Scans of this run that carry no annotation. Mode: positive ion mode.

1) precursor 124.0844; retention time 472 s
83.0592|18; 95.0830|17; 96.0793|20; 107.0591|24; 115.9640|17; 124.0864|1000

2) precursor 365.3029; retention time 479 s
90.9794|51; 140.0061|38; 184.0732|31; 184.8900|45; 202.9025|26; 226.9542|29; 236.1016|25; 300.1323|29; 302.8025|31; 323.1024|48; 327.2239|29; 328.9281|37; 345.3429|48; 365.3032|1000

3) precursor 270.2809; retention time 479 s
83.0862|31; 84.0791|59; 85.0973|66; 86.1085|55; 97.1049|44; 147.0694|62; 187.1150|44; 231.1306|53; 252.2712|82; 253.2572|57; 270.2821|1000

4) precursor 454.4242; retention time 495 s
83.0484|100; 84.9993|93; 117.0918|100; 122.1055|73; 138.1268|120; 139.1295|217; 141.1841|70; 148.9365|67; 177.1666|83; 184.1383|427; 189.1011|67; 200.9508|113; 216.9211|63; 239.1001|80; 269.3075|60; 270.3165|303; 271.3229|177; 284.8194|77; 301.1161|73; 306.0015|80; 339.3527|70; 342.7692|70; 347.7963|57; 372.9770|67; 376.1765|63; 409.4292|77; 411.8603|90; 413.2844|77; 416.2083|60; 434.7960|153; 435.2047|107; 436.4172|1000; 437.4256|220; 438.4252|207; 451.3779|163; 452.3729|117

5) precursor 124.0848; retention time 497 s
113.9681|19; 124.0861|1000

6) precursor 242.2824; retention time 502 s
83.0835|61; 106.0669|88; 166.1061|112; 173.0473|88; 215.1309|61; 224.1262|59; 242.2815|1000

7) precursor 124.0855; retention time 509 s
83.0609|13; 96.0816|17; 124.0871|1000

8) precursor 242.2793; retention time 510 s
129.0930|963; 184.8746|1000; 201.0493|926

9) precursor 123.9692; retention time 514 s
79.0552|605; 83.0609|465; 84.0816|744; 97.0742|605; 107.0596|1000

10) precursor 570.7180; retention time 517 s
81.0300|76; 109.0997|72; 131.0725|86; 158.1050|105; 162.9100|89; 175.1371|72; 184.8926|79; 186.1195|102; 200.9535|148; 202.9981|72; 240.8866|72; 270.2386|138; 279.1605|99; 282.2797|187; 300.2925|141; 311.0592|102; 329.1138|76; 343.7826|69; 353.8121|76; 370.8581|79; 397.1602|72; 400.7255|82; 404.9293|99; 435.8307|69; 445.3875|72; 479.3518|69; 502.8412|76; 529.2571|82; 534.2975|95; 553.4281|69; 554.5052|105; 568.5697|414; 570.7223|1000

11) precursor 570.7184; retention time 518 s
90.9763|60; 139.1217|106; 140.0722|106; 165.0861|62; 174.0662|67; 185.8968|60; 208.0601|65; 223.1855|72; 235.0314|89; 235.1909|65; 251.2567|60; 264.1870|67; 264.2621|53; 300.2898|58; 342.7733|79; 358.8072|53; 385.7284|58; 389.2709|82; 399.9691|58; 461.2340|84; 476.7278|74; 481.1254|72; 500.2623|55; 522.7524|55; 564.8198|60; 565.4233|70; 567.3260|82; 568.5627|278; 570.7216|1000

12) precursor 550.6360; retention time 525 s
87.0351|173; 157.0215|173; 165.0997|282; 184.8842|445; 215.1466|309; 235.2375|182; 262.2545|382; 272.1293|182; 277.1368|245; 280.8779|200; 282.2474|173; 288.8429|327; 298.3491|800; 299.3534|1000; 352.8968|200; 367.0826|164; 384.9546|309; 403.7490|182; 405.3716|164; 413.0797|282; 415.0316|218; 415.7687|218; 423.2065|218; 429.0028|218; 437.3613|264; 464.2773|182; 467.2133|173; 484.4893|300; 484.6763|182; 494.0156|191; 506.9323|200; 509.0092|264; 511.2816|173; 523.0107|191; 547.3976|209; 548.4479|282

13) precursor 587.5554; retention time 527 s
81.0317|50; 82.9441|60; 124.0524|65; 193.1482|75; 196.0981|80; 206.8994|75; 226.9486|92; 227.9521|122; 239.1019|115; 241.1347|72; 248.8758|67; 258.8897|57; 280.9023|52; 282.2615|65; 283.1471|65; 284.8082|77; 296.2936|97; 302.1622|55; 316.1159|132; 325.1535|62; 343.1594|132; 346.7879|72; 351.8078|50; 353.0546|77; 366.2632|50; 381.6902|70; 394.8129|57; 422.7170|65; 422.9330|50; 424.9780|65; 493.8442|57; 530.9085|65; 566.5157|52; 568.5417|137; 585.4829|254; 587.5541|1000

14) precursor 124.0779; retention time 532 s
83.0634|879; 85.0285|1000; 96.0447|788; 107.0566|546; 116.9710|939; 120.1158|485

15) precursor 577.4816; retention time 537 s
149.1262|50; 179.1232|38; 201.9602|42; 209.0728|46; 209.1896|50; 228.9005|46; 243.9480|54; 252.0336|44; 252.2657|68; 255.2244|58; 264.2705|122; 274.8942|36; 282.0497|44; 282.2804|94; 295.2234|120; 324.2951|44; 341.2762|44; 344.7748|40; 371.1598|40; 387.7627|58; 392.9205|66; 393.2199|48; 398.8984|54; 407.3262|46; 410.6956|58; 410.7528|42; 440.2370|40; 477.4022|62; 558.5519|50; 564.5418|38; 574.5316|56; 575.2651|74; 575.3089|90; 575.4199|292; 575.4655|328; 577.4761|1000

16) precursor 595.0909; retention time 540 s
90.9772|105; 158.9703|163; 160.9091|95; 162.9083|92; 175.1337|160; 177.0569|326; 180.0978|116; 195.0654|235; 201.1625|116; 203.1295|102; 236.2362|728; 237.2180|122; 252.2596|126; 254.2476|167; 258.8847|180; 263.2382|139; 264.2678|1000; 265.2717|204; 282.2832|160; 286.8109|129; 303.1692|211; 304.9555|139; 313.2662|177; 314.2726|92; 346.7958|122; 381.8486|105; 384.7490|95; 440.1960|99; 546.5699|109; 558.5572|99; 559.5668|112; 574.4904|146; 576.5668|643; 577.5728|262; 591.4398|99; 592.3516|95

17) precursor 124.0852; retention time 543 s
83.0616|11; 106.9138|9; 107.0576|7; 115.9644|9; 116.9702|14; 121.9695|12; 124.0860|1000

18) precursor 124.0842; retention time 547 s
83.0583|26; 116.9733|8; 124.0867|1000

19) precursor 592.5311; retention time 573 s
185.8952|45; 189.0631|38; 190.9026|36; 207.0641|36; 258.8879|40; 265.2691|65; 276.2264|38; 279.1595|36; 284.8095|49; 311.0536|40; 343.1634|74; 347.3414|43; 354.8878|52; 384.1460|38; 388.8604|38; 390.9557|40; 391.2635|43; 421.2339|58; 421.7980|36; 425.0463|43; 443.3069|36; 455.3200|36; 459.0197|40; 478.9667|43; 480.4653|49; 524.8333|38; 548.9805|36; 577.3344|43; 585.0465|52; 589.4261|54; 589.4932|63; 589.5380|50; 589.6867|38; 589.7222|50; 590.5038|72; 592.5237|1000

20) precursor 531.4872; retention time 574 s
90.9766|110; 120.9900|37; 147.0029|39; 158.9622|153; 160.9684|41; 190.0230|73; 190.9047|51; 191.0128|112; 191.0520|55; 215.1371|47; 226.9518|563; 248.9766|43; 253.1213|33; 316.7348|39; 318.7937|69; 324.2850|41; 330.0157|43; 341.2220|37; 362.0406|37; 375.9604|71; 461.2225|45; 465.2446|35; 488.8200|41; 494.0832|45; 528.5005|55; 528.9702|41; 529.2260|104; 529.4386|39; 531.4835|1000

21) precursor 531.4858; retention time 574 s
80.9469|39; 90.9757|77; 158.9613|27; 190.8949|35; 208.9000|29; 217.1671|31; 218.8765|27; 218.9106|23; 221.0739|42; 226.9475|88; 266.2807|27; 286.9821|23; 291.8678|42; 292.2065|28; 294.9271|25; 323.1629|27; 330.8782|29; 394.9313|19; 415.1782|25; 416.1158|33; 420.8681|31; 432.3826|22; 432.4965|24; 445.3735|22; 448.9839|22; 463.1761|22; 487.8975|21; 491.0527|43; 513.5136|22; 529.3342|29; 529.4441|23; 529.5433|22; 531.4870|1000

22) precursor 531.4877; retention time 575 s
80.9446|10; 90.9756|43; 136.0450|11; 153.1214|14; 158.9635|20; 159.9668|13; 168.0762|11; 172.9926|13; 190.0518|18; 192.9024|12; 220.0702|14; 226.9518|217; 227.9552|14; 269.8672|10; 271.2773|12; 282.8832|13; 294.9173|11; 316.7910|9; 320.8332|11; 326.7671|14; 327.1321|19; 352.7946|15; 362.9287|11; 366.9728|13; 379.1691|11; 394.8844|12; 442.2339|15; 460.2154|15; 461.3333|16; 472.8547|13; 487.1153|13; 510.4931|23; 511.5184|11; 528.3153|13; 529.4615|11; 531.4864|1000

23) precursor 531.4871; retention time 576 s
80.9456|11; 90.9742|43; 91.9803|8; 123.0820|14; 158.9615|51; 175.0419|12; 190.9037|14; 191.2230|14; 195.9735|11; 215.9748|11; 226.9189|9; 226.9529|201; 228.9518|17; 252.2675|10; 253.8713|11; 254.2380|11; 256.2732|19; 267.1501|8; 284.8054|9; 284.8439|10; 295.0133|11; 309.7926|8; 311.2940|10; 362.9236|13; 451.4170|9; 461.9604|18; 466.1624|10; 485.0009|9; 486.9743|14; 494.9156|12; 510.4493|9; 517.4377|11; 528.5272|21; 529.2666|12; 529.5182|11; 531.4861|1000

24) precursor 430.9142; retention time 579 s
90.9769|105; 158.9556|92; 160.9674|37; 175.1491|39; 219.1754|37; 226.9514|1000; 234.0237|35; 236.9752|39; 263.0857|33; 317.8841|37; 361.2122|37; 361.2764|66; 389.1888|42; 414.3034|35; 428.2643|33; 428.3520|52; 429.2562|87; 429.3192|180; 429.3753|48

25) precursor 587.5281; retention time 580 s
90.9579|171; 90.9766|302; 97.0962|155; 140.0664|155; 151.1507|163; 167.1126|310; 184.8837|209; 202.8940|171; 219.0194|155; 226.9575|504; 252.2711|163; 255.0352|209; 264.2365|233; 264.2645|1000; 268.8736|155; 284.9082|194; 308.8069|155; 311.9397|171; 345.2731|163; 350.8029|186; 353.8010|240; 381.0087|209; 385.2729|155; 420.8894|147; 435.0974|171; 444.7243|194; 454.8699|202; 503.0384|147; 519.2766|233; 546.4843|194; 560.2432|233; 565.3983|364; 570.5223|473; 573.5235|171; 584.4108|209; 585.4581|388

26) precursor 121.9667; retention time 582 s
80.9302|42; 103.9570|70; 105.0666|68; 121.9664|1000

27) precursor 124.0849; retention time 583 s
74.9352|8; 82.0567|7; 83.0611|10; 84.0438|6; 115.9623|7; 124.0874|1000

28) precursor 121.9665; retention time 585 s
121.0743|68; 121.9657|1000; 122.0689|55; 122.0971|137

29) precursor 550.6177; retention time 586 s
137.0612|140; 158.9616|87; 164.9173|97; 190.9043|101; 209.0794|101; 216.9298|222; 225.1103|121; 226.9561|164; 257.1130|145; 263.9607|82; 298.3475|1000; 299.3668|174; 300.3530|179; 306.2833|184; 307.1497|92; 310.2696|77; 326.3675|97; 333.8858|174; 337.0606|77; 337.1539|77; 338.0948|97; 384.2459|145; 407.1277|101; 433.1929|101; 455.0305|135; 481.2137|135; 485.2319|87; 493.2734|82; 505.9880|222; 540.6648|101; 546.8836|145; 548.0562|87; 548.3586|82

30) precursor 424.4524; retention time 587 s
90.9737|54; 97.0658|56; 128.1572|56; 173.0109|67; 181.9937|59; 190.9606|72; 200.1988|131; 218.9221|134; 226.9470|54; 229.0652|56; 239.1405|70; 240.2637|43; 251.0722|83; 254.9847|51; 282.2734|62; 301.2897|75; 336.0064|86; 339.2563|48; 356.2172|62; 364.9667|51; 380.9680|48; 383.0007|56; 391.2031|78; 404.9971|56; 422.2344|43; 424.4549|1000

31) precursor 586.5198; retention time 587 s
82.9414|49; 107.9663|45; 130.0503|74; 191.9014|51; 225.1800|43; 226.9426|60; 226.9654|47; 234.9085|43; 235.9616|64; 246.1923|47; 257.0739|66; 268.3003|51; 280.2842|57; 282.2791|57; 283.2763|45; 296.2942|49; 298.3089|92; 299.3217|82; 352.8955|170; 372.8536|47; 384.9932|55; 385.1887|55; 402.9826|74; 411.2075|70; 510.8386|51; 527.4401|51; 548.5378|94; 553.3630|47; 566.5479|368; 567.5646|119; 583.3950|107; 583.4478|45; 583.8653|45; 584.2798|49; 584.5677|431; 586.5203|1000

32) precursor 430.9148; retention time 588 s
90.9776|209; 120.9880|47; 140.9754|39; 149.0863|49; 158.9630|237; 165.0917|43; 173.0217|67; 177.1674|52; 180.7994|36; 184.8690|39; 185.8921|39; 198.9045|39; 226.8782|41; 226.9168|90; 226.9527|1000; 227.9631|77; 229.0430|39; 232.9234|39; 247.9905|32; 254.9861|36; 295.0919|32; 306.1894|36; 320.8664|41; 331.2767|41; 355.3369|36; 365.0127|47; 393.1443|37; 429.2037|43; 429.2897|93; 429.3256|80; 429.3637|73

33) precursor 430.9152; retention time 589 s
90.9773|341; 92.9787|34; 100.1119|45; 106.9310|45; 135.9768|75; 137.0950|39; 158.9619|190; 160.9221|39; 164.1161|43; 165.0904|142; 179.1198|47; 190.1085|58; 226.8759|78; 226.9505|1000; 227.9565|34; 228.9502|41; 247.0916|52; 273.1383|37; 307.0553|54; 320.9520|37; 322.1236|41; 412.9469|43; 414.3079|45; 417.1734|54; 428.2422|95; 428.2761|54; 429.2647|97; 429.3794|88

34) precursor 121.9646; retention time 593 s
121.0891|72; 121.9658|1000; 122.0731|110

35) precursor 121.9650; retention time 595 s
120.9893|77; 121.9665|1000

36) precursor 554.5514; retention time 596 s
80.9375|60; 90.9791|44; 97.0991|44; 149.1322|38; 158.9614|46; 163.1484|40; 218.9977|46; 239.0592|42; 256.2517|69; 264.1776|51; 264.2637|75; 268.2963|141; 278.2851|42; 283.2732|58; 299.3570|49; 327.2226|44; 347.8055|66; 383.2554|38; 389.0069|51; 417.0699|53; 420.9941|49; 429.2420|42; 472.9602|53; 483.8733|40; 485.2940|40; 487.0031|57; 511.0174|47; 516.8961|47; 550.6336|71; 551.5469|86; 551.6329|1000; 551.7061|40; 552.3184|47; 552.5364|40; 552.6336|245; 554.5533|250

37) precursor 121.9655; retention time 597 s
80.9284|90; 108.9483|126; 119.9668|111; 121.9654|1000

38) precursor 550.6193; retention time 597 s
90.9731|263; 123.1141|180; 132.9914|173; 158.9597|165; 175.9530|158; 184.8829|286; 191.0593|233; 193.1171|196; 211.0606|158; 218.9164|196; 226.9146|188; 226.9534|586; 240.9267|203; 243.2772|165; 262.1681|241; 279.2917|188; 280.2888|158; 280.9968|158; 296.3286|353; 298.3491|1000; 299.3576|474; 300.8982|248; 314.9773|158; 333.9896|150; 346.9731|173; 350.9381|158; 367.0736|218; 413.2260|188; 457.0255|241; 468.9730|180; 482.2524|210; 483.1851|165; 534.5248|188; 547.5126|263; 548.3491|210; 548.6010|308

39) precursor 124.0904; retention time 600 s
107.0611|14; 124.0864|1000

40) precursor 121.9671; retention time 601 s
120.8615|75; 120.9577|62; 121.9437|65; 121.9662|1000; 122.0782|99

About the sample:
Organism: Homo sapiens
Acquired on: impact
Extract: ethanol-water (9:1)
Clinical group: healthy
Method: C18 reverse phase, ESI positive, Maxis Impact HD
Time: day 24
Material: feces
Study: Malawi Legume Study
